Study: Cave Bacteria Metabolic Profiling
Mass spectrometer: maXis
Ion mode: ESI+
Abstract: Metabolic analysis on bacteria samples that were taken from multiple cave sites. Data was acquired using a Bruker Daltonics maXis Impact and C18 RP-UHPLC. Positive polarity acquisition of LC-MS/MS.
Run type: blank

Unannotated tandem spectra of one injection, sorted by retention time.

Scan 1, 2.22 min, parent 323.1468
strong (>30%): 251.126 323.148
medium (5-30%): 84.962 124.121 127.113 163.034 166.933 184.009 185.087 230.154 251.028 252.129 264.152 303.203

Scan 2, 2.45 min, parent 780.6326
strong (>30%): 780.632
medium (5-30%): 104.107 132.100 178.145 245.254 254.097 303.155 308.896 335.222 337.107 341.807 420.219 497.386 637.379

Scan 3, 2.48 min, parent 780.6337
strong (>30%): 780.631
medium (5-30%): 93.069 104.106 132.103 142.048 142.933 175.110 315.195 371.172 377.178 409.772 445.392 447.336 615.109

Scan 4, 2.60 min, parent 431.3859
strong (>30%): 431.385
medium (5-30%): 75.917 97.102 123.040 148.081 165.086 180.975 188.108 197.054 215.022 251.876 315.194 413.273 429.333

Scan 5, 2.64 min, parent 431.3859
strong (>30%): 431.386
medium (5-30%): 119.844 144.067 144.943 147.062 159.008 162.018 187.117 239.191 276.955 311.294 344.299 415.265 429.367

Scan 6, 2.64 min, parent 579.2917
strong (>30%): 301.141
medium (5-30%): 238.911 277.213 302.143 303.048 305.193 316.198 355.199 504.831 509.442 532.442 533.438 577.396 577.440

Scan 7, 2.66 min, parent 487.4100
strong (>30%): 485.397 487.410
medium (5-30%): 119.093 123.133 193.133 237.044 254.103 311.048 330.957 341.212 356.961 448.340 458.173 467.266

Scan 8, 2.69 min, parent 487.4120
strong (>30%): 487.412
medium (5-30%): 95.084 109.103 111.122 153.005 155.028 221.148 277.071 368.016 417.377 447.344 448.354 484.423 485.403

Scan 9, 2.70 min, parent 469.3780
strong (>30%): 287.175 469.376
medium (5-30%): 104.971 121.102 143.016 184.891 193.119 203.059 262.704 288.177 329.174 353.037 425.341 466.527

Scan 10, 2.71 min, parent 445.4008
strong (>30%): 149.021 443.383 445.402
medium (5-30%): 105.074 110.104 176.027 180.873 199.157 256.016 265.126 383.213 443.265 443.298 443.344

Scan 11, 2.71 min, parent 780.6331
strong (>30%): 780.635
medium (5-30%): 104.107 132.102 321.235 333.242 335.215
weak (<5%): 178.107 271.170 327.225 361.124 383.159 498.380 501.445 648.605

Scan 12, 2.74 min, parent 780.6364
strong (>30%): 780.633
medium (5-30%): 104.106 132.102
weak (<5%): 178.108 260.053 330.224 333.245 335.108 336.223 357.069 432.391 434.255 445.403 470.389
